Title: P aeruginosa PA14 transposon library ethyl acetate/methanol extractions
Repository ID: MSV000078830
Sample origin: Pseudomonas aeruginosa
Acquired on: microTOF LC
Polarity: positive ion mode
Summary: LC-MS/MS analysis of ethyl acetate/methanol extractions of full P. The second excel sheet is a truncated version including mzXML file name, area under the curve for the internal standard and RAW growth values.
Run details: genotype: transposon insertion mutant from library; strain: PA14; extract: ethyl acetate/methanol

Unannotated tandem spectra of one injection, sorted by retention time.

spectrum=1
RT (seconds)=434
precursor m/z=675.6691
* 81.0701 -> 544
* 139.1010 -> 544
* 142.1243 -> 972
* 153.1275 -> 807
* 195.2030 -> 560
* 209.1770 -> 593
* 212.2000 -> 527
* 213.2158 -> 576
* 248.2500 -> 576
* 268.2621 -> 1334
* 272.1914 -> 676
* 276.9018 -> 544
* 282.2842 -> 560
* 286.1959 -> 544
* 288.1943 -> 609
* 303.3075 -> 576
* 304.3115 -> 1054
* 321.3166 -> 1582
* 322.3123 -> 527
* 338.3419 -> 10000
* 339.3407 -> 1351
* 366.2663 -> 593

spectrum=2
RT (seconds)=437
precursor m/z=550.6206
* 219.1763 -> 3195
* 284.2150 -> 3298
* 285.1937 -> 2887
* 296.3669 -> 2576
* 298.3471 -> 10000
* 300.3416 -> 3813
* 329.2404 -> 3195
* 355.2251 -> 2164
* 367.4380 -> 3298
* 379.2016 -> 2679
* 433.2292 -> 2782
* 509.3179 -> 4328
* 510.3127 -> 4534
* 511.3980 -> 2164
* 548.3575 -> 2370
* 548.5925 -> 2370

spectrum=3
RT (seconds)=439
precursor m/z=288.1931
* 130.0660 -> 314
* 146.0601 -> 671
* 147.0653 -> 1045
* 158.0567 -> 774
* 159.0651 -> 1488
* 162.0555 -> 1189
* 174.0529 -> 1232
* 175.0619 -> 7989
* 176.0650 -> 1794
* 184.0723 -> 349
* 186.0556 -> 4921
* 187.0585 -> 926
* 188.0674 -> 2397
* 189.0732 -> 816
* 190.0805 -> 501
* 198.0893 -> 416
* 199.0929 -> 434
* 200.0731 -> 408
* 202.0841 -> 425
* 204.0825 -> 314
* 215.0905 -> 366
* 286.1823 -> 10000

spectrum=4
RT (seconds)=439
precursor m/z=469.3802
* 116.0476 -> 343
* 172.1136 -> 2429
* 173.1120 -> 232
* 174.1199 -> 242
* 197.9912 -> 212
* 251.9796 -> 222
* 286.0389 -> 333
* 287.0481 -> 212
* 302.1780 -> 312
* 304.2758 -> 262
* 314.2068 -> 262
* 366.2780 -> 242
* 425.3447 -> 212
* 453.3585 -> 272
* 467.2668 -> 232
* 469.3869 -> 10000

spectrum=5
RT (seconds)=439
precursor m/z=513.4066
* 167.9927 -> 4555
* 172.1174 -> 10000
* 197.0864 -> 3555
* 208.0904 -> 3890
* 258.1383 -> 2666
* 261.1683 -> 4000
* 273.1173 -> 2890
* 274.1400 -> 3332
* 286.0446 -> 2890
* 288.1940 -> 2111
* 381.3744 -> 4890
* 413.2716 -> 2111
* 457.2808 -> 2334
* 470.3162 -> 3110
* 471.1126 -> 1889
* 495.4565 -> 2777
* 502.9190 -> 3555
* 510.4290 -> 2777
* 511.3796 -> 1889

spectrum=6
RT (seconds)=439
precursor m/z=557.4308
* 145.0418 -> 3583
* 186.0508 -> 6790
* 274.1489 -> 10000
* 279.1121 -> 3962
* 283.2593 -> 4151
* 286.1956 -> 4715
* 287.1885 -> 3774
* 288.2059 -> 9242
* 300.1868 -> 3774
* 303.1982 -> 3774
* 360.1797 -> 4151
* 379.2239 -> 5094
* 389.1815 -> 4715
* 407.3582 -> 3774
* 420.1810 -> 5282
* 425.3579 -> 4339
* 514.4919 -> 8113
* 523.5386 -> 4906
* 538.5228 -> 3962
* 554.5231 -> 5282
* 555.3707 -> 4527
* 555.5604 -> 5473

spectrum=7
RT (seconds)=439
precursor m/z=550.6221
* 85.1018 -> 865
* 86.0925 -> 806
* 130.1532 -> 657
* 161.1246 -> 806
* 185.1304 -> 895
* 260.1598 -> 687
* 265.9595 -> 776
* 283.2092 -> 717
* 293.1385 -> 746
* 298.3480 -> 1731
* 299.3449 -> 1075
* 310.3320 -> 746
* 370.3393 -> 895
* 379.1619 -> 597
* 427.2926 -> 776
* 454.9750 -> 925
* 466.4398 -> 1045
* 479.4141 -> 865
* 509.3289 -> 806
* 509.4296 -> 657
* 547.4160 -> 1045
* 550.6270 -> 10000

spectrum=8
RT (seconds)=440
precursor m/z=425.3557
* 133.1002 -> 322
* 174.1535 -> 198
* 192.0717 -> 223
* 300.1978 -> 157
* 382.0717 -> 173
* 393.2915 -> 198
* 423.3311 -> 1445
* 425.3616 -> 10000

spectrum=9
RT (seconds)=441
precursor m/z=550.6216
* 122.1009 -> 568
* 123.1244 -> 626
* 137.1382 -> 568
* 149.0610 -> 528
* 165.0705 -> 528
* 194.0823 -> 724
* 199.0959 -> 548
* 275.1964 -> 489
* 287.1452 -> 431
* 298.3477 -> 1311
* 299.3645 -> 392
* 314.1841 -> 568
* 379.1866 -> 372
* 423.4012 -> 372
* 442.3781 -> 450
* 488.3878 -> 411
* 520.9457 -> 470
* 547.2383 -> 411
* 547.3725 -> 548
* 548.3422 -> 881
* 548.5867 -> 470
* 550.6280 -> 10000

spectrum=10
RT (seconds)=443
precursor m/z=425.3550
* 156.0987 -> 367
* 174.0686 -> 294
* 174.9864 -> 455
* 203.1901 -> 485
* 245.0651 -> 352
* 272.2108 -> 617
* 297.2109 -> 426
* 314.2391 -> 279
* 365.2451 -> 250
* 379.0607 -> 455
* 391.2697 -> 352
* 393.2763 -> 1395
* 407.2888 -> 749
* 408.2891 -> 705
* 422.4555 -> 411
* 423.3241 -> 10000
* 423.7778 -> 294
* 425.3599 -> 4023

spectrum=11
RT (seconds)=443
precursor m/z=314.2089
* 146.0638 -> 1125
* 147.0670 -> 933
* 158.0639 -> 868
* 159.0625 -> 1962
* 160.0657 -> 804
* 161.0753 -> 771
* 163.0634 -> 964
* 170.0886 -> 997
* 174.0433 -> 868
* 175.0581 -> 1608
* 176.0674 -> 1029
* 184.0700 -> 1736
* 186.0661 -> 1447
* 188.0670 -> 3633
* 189.0703 -> 964
* 198.0800 -> 1350
* 199.1040 -> 1125
* 201.0786 -> 836
* 202.0849 -> 1447
* 214.0810 -> 804
* 288.1601 -> 1318
* 314.2091 -> 10000

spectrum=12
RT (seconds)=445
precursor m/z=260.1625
* 116.0496 -> 151
* 118.0633 -> 151
* 146.0600 -> 353
* 147.0650 -> 994
* 148.0658 -> 237
* 156.0827 -> 182
* 159.0620 -> 621
* 162.0555 -> 192
* 172.0728 -> 257
* 174.0517 -> 227
* 175.0618 -> 5264
* 176.0632 -> 933
* 186.0608 -> 641
* 188.0704 -> 510
* 189.0681 -> 338
* 190.0707 -> 131
* 200.1035 -> 262
* 244.1180 -> 146
* 246.1239 -> 172
* 257.1723 -> 151
* 258.1463 -> 590
* 260.1635 -> 10000
